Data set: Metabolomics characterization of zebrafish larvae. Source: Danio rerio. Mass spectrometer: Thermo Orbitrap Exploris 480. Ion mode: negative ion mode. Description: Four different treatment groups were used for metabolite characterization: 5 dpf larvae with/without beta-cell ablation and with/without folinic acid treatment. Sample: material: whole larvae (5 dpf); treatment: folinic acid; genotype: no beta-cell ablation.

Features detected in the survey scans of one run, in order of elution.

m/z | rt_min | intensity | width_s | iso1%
405.104 | 6.32 | 3.6e5 | 16 | 22
272.057 | 6.32 | 1.3e5 | 4 | -
344.040 | 6.32 | 1.1e5 | 14 | -
388.091 | 6.32 | 9.6e4 | 7 | -
160.043 | 6.32 | 8.8e4 | 5 | -
108.029 | 6.32 | 8.4e4 | 9 | -
177.050 | 6.32 | 7.9e4 | 5 | -
229.083 | 6.32 | 7.8e4 | 5 | -
204.059 | 6.32 | 7.6e4 | 11 | -
290.115 | 6.32 | 7.2e4 | 3 | -
432.117 | 6.32 | 5.7e4 | 4 | -
253.110 | 6.32 | 5.5e4 | 5 | -
272.162 | 6.33 | 5.5e5 | 4 | -
202.029 | 6.33 | 5.4e5 | 5 | -
247.094 | 6.33 | 3.5e5 | 6 | 11
387.134 | 6.33 | 2.6e5 | 5 | -
210.104 | 6.33 | 1.5e5 | 3 | -
728.894 | 6.33 | 1.4e5 | 5 | 88
308.138 | 6.33 | 1.2e5 | 3 | -
200.023 | 6.33 | 1.1e5 | 3 | -
256.109 | 6.33 | 1.0e5 | 3 | -
95.025 | 6.34 | 3.0e5 | 13 | -
96.970 | 6.34 | 2.7e5 | 45 | -
121.027 | 6.34 | 2.2e5 | 5 | -
287.052 | 6.34 | 1.7e5 | 5 | -
341.055 | 6.34 | 9.6e4 | 15 | -
442.084 | 6.34 | 7.1e4 | 10 | -
255.009 | 6.34 | 6.9e4 | 16 | -
161.046 | 6.35 | 3.4e5 | 11 | 9
443.077 | 6.35 | 9.6e4 | 11 | 30
307.049 | 6.35 | 7.2e4 | 13 | -
134.895 | 6.36 | 4.1e5 | 18 | -
252.074 | 6.36 | 3.5e5 | 9 | 12
238.996 | 6.36 | 3.2e5 | 17 | 10
325.060 | 6.36 | 2.4e5 | 13 | -
189.020 | 6.36 | 1.9e5 | 12 | -
887.449 | 6.36 | 1.7e5 | 6 | 93
206.094 | 6.36 | 1.3e5 | 7 | -
221.958 | 6.36 | 1.2e5 | 10 | -
287.037 | 6.36 | 1.2e5 | 10 | -
527.144 | 6.36 | 1.0e5 | 9 | -
401.183 | 6.36 | 8.7e4 | 4 | -
261.041 | 6.36 | 8.1e4 | 6 | -
73.030 | 6.36 | 7.4e4 | 12 | -
278.115 | 6.36 | 6.5e4 | 5 | -
251.082 | 6.36 | 5.6e4 | 15 | -
305.081 | 6.38 | 3.5e5 | 6 | 13
441.081 | 6.38 | 3.2e5 | 10 | -
339.075 | 6.38 | 1.8e5 | 13 | -
136.892 | 6.38 | 1.3e5 | 18 | -
281.029 | 6.38 | 9.3e4 | 7 | -
260.104 | 6.39 | 5.5e5 | 5 | 13
319.097 | 6.39 | 1.9e5 | 6 | -
271.023 | 6.39 | 1.0e5 | 12 | -
219.955 | 6.39 | 8.4e4 | 8 | -
75.036 | 6.39 | 7.2e4 | 11 | -
103.022 | 6.40 | 4.1e5 | 10 | -
231.135 | 6.40 | 2.7e5 | 9 | -
264.051 | 6.40 | 1.4e5 | 10 | -
203.036 | 6.40 | 8.5e4 | 10 | -
283.069 | 6.40 | 6.5e4 | 5 | -
218.964 | 6.40 | 6.2e4 | 8 | -
309.019 | 6.40 | 5.6e4 | 10 | -
116.929 | 6.41 | 3.6e5 | 11 | -
297.090 | 6.41 | 2.6e5 | 7 | -
304.138 | 6.41 | 6.4e4 | 5 | -
235.109 | 6.41 | 5.5e4 | 5 | -
121.039 | 6.42 | 3.1e5 | 10 | -
123.037 | 6.42 | 2.9e5 | 4 | -
178.991 | 6.42 | 7.8e4 | 12 | -
201.125 | 6.43 | 3.0e5 | 5 | 13
173.057 | 6.43 | 1.0e5 | 6 | -
239.044 | 6.43 | 6.3e4 | 4 | -
203.067 | 6.44 | 4.5e5 | 5 | 8
280.086 | 6.44 | 2.6e5 | 6 | -
212.149 | 6.44 | 6.7e4 | 4 | -
223.028 | 6.46 | 2.0e5 | 5 | 12
180.082 | 6.47 | 5.5e4 | 8 | -
187.072 | 6.48 | 4.2e5 | 8 | 9
196.090 | 6.48 | 2.5e5 | 9 | -
244.130 | 6.48 | 6.8e4 | 10 | -
132.868 | 6.49 | 2.7e5 | 5 | -
300.135 | 6.49 | 1.4e5 | 15 | 24
134.865 | 6.50 | 1.6e5 | 7 | -
136.863 | 6.50 | 6.5e4 | 5 | -
351.057 | 6.50 | 6.4e4 | 5 | -
89.024 | 6.51 | 5.9e5 | 14 | -
290.945 | 6.51 | 5.0e5 | 8 | 12
142.999 | 6.51 | 4.5e5 | 10 | -
281.095 | 6.51 | 4.4e5 | 9 | -
276.079 | 6.51 | 3.8e5 | 8 | 6
346.089 | 6.51 | 3.3e5 | 6 | 18
115.004 | 6.51 | 2.5e5 | 10 | -
123.902 | 6.51 | 2.2e5 | 16 | -
274.950 | 6.51 | 1.6e5 | 10 | 13
236.005 | 6.51 | 1.1e5 | 10 | -
271.087 | 6.51 | 1.1e5 | 8 | -
228.009 | 6.51 | 8.9e4 | 10 | -
211.002 | 6.51 | 8.7e4 | 9 | -
280.092 | 6.51 | 5.6e4 | 8 | -
71.014 | 6.51 | 5.3e4 | 23 | -
179.038 | 6.52 | 1.2e5 | 16 | -
295.049 | 6.54 | 2.4e5 | 8 | -
226.012 | 6.55 | 2.8e5 | 10 | 10
99.009 | 6.55 | 2.7e5 | 9 | 9
254.015 | 6.55 | 2.2e5 | 14 | -
271.106 | 6.55 | 2.1e5 | 7 | -
294.064 | 6.55 | 7.9e4 | 6 | 30
229.000 | 6.55 | 7.5e4 | 12 | -
133.016 | 6.56 | 2.9e5 | 7 | -
151.040 | 6.56 | 1.8e5 | 7 | -
376.122 | 6.56 | 1.5e5 | 12 | -
160.044 | 6.56 | 1.3e5 | 5 | -
218.030 | 6.56 | 1.3e5 | 7 | -
323.074 | 6.56 | 7.2e4 | 3 | -
301.092 | 6.56 | 6.7e4 | 5 | -
758.208 | 6.57 | 7.9e4 | 5 | -
217.119 | 6.58 | 1.0e5 | 9 | -
319.101 | 6.58 | 7.3e4 | 6 | -
109.986 | 6.59 | 1.3e5 | 75 | -
502.157 | 6.60 | 6.0e5 | 6 | 22
387.113 | 6.60 | 4.2e5 | 6 | 21
88.004 | 6.60 | 3.9e5 | 22 | -
355.162 | 6.60 | 1.8e5 | 5 | -
233.093 | 6.60 | 1.1e5 | 7 | -
242.991 | 6.60 | 7.7e4 | 10 | -
155.979 | 6.60 | 5.9e4 | 15 | -
210.088 | 6.61 | 3.7e5 | 7 | 10
99.009 | 6.61 | 2.1e5 | 14 | -
258.071 | 6.61 | 1.1e5 | 7 | -
172.994 | 6.61 | 7.8e4 | 23 | -
139.026 | 6.63 | 3.3e5 | 12 | 11
127.001 | 6.63 | 2.4e5 | 47 | -
152.124 | 6.63 | 1.3e5 | 7 | -
223.002 | 6.63 | 1.2e5 | 31 | -
304.034 | 6.63 | 1.2e5 | 6 | -
125.900 | 6.63 | 1.1e5 | 14 | -
183.029 | 6.63 | 9.5e4 | 10 | -
144.923 | 6.63 | 6.7e4 | 17 | -
829.062 | 6.63 | 6.5e4 | 4 | -
202.066 | 6.63 | 5.4e4 | 10 | -
273.109 | 6.64 | 3.4e5 | 6 | 12
357.082 | 6.64 | 1.5e5 | 8 | -
188.972 | 6.64 | 1.1e5 | 27 | -
96.020 | 6.64 | 5.9e4 | 5 | -
93.009 | 6.65 | 4.3e5 | 3 | -
112.986 | 6.65 | 3.4e5 | 52 | -
271.070 | 6.65 | 1.4e5 | 6 | -
154.026 | 6.65 | 1.1e5 | 6 | -
358.119 | 6.65 | 9.5e4 | 7 | -
167.002 | 6.65 | 7.2e4 | 7 | -
299.071 | 6.66 | 1.9e5 | 8 | -
819.384 | 6.66 | 1.3e5 | 5 | 129
290.020 | 6.66 | 1.1e5 | 7 | -
304.066 | 6.66 | 9.7e4 | 9 | -
171.030 | 6.66 | 9.7e4 | 14 | -
204.080 | 6.66 | 9.2e4 | 6 | -
407.173 | 6.66 | 7.4e4 | 4 | -
285.086 | 6.66 | 6.8e4 | 7 | -
400.115 | 6.66 | 5.7e4 | 5 | -
179.040 | 6.67 | 1.4e5 | 7 | -
462.151 | 6.67 | 9.3e4 | 5 | 34
216.114 | 6.67 | 9.1e4 | 5 | -
810.040 | 6.67 | 9.0e4 | 5 | 130
419.118 | 6.67 | 8.7e4 | 8 | -
173.057 | 6.67 | 8.6e4 | 9 | -
164.060 | 6.67 | 8.6e4 | 9 | -
318.082 | 6.67 | 8.5e4 | 8 | -
226.115 | 6.67 | 7.3e4 | 7 | -
441.100 | 6.67 | 6.8e4 | 7 | -
822.711 | 6.67 | 5.4e4 | 4 | 109
334.056 | 6.67 | 5.4e4 | 6 | -
415.123 | 6.68 | 3.5e5 | 7 | 20
237.076 | 6.68 | 1.8e5 | 7 | -
205.035 | 6.68 | 1.5e5 | 20 | -
114.020 | 6.68 | 5.8e4 | 45 | -
214.014 | 6.68 | 5.5e4 | 12 | -
473.165 | 6.69 | 4.3e5 | 6 | 21
243.068 | 6.69 | 2.7e5 | 6 | -
219.015 | 6.69 | 1.5e5 | 24 | -
495.147 | 6.69 | 1.3e5 | 6 | -
386.120 | 6.69 | 1.2e5 | 6 | -
225.057 | 6.69 | 1.1e5 | 5 | -
390.143 | 6.69 | 7.8e4 | 5 | -
274.053 | 6.69 | 6.5e4 | 7 | -
368.162 | 6.69 | 5.7e4 | 5 | -
172.070 | 6.71 | 3.1e5 | 5 | -
159.066 | 6.71 | 1.7e5 | 5 | -
233.078 | 6.71 | 1.6e5 | 11 | -
272.056 | 6.71 | 1.5e5 | 8 | -
173.082 | 6.71 | 1.2e5 | 5 | -
714.192 | 6.71 | 1.1e5 | 5 | -
190.081 | 6.71 | 1.1e5 | 7 | -
100.934 | 6.71 | 8.5e4 | 20 | -
165.068 | 6.71 | 8.2e4 | 8 | -
294.038 | 6.71 | 8.1e4 | 9 | -
93.009 | 6.72 | 4.3e5 | 6 | -
146.046 | 6.72 | 1.8e5 | 5 | -
152.060 | 6.72 | 1.0e5 | 5 | -
423.140 | 6.72 | 9.2e4 | 4 | -
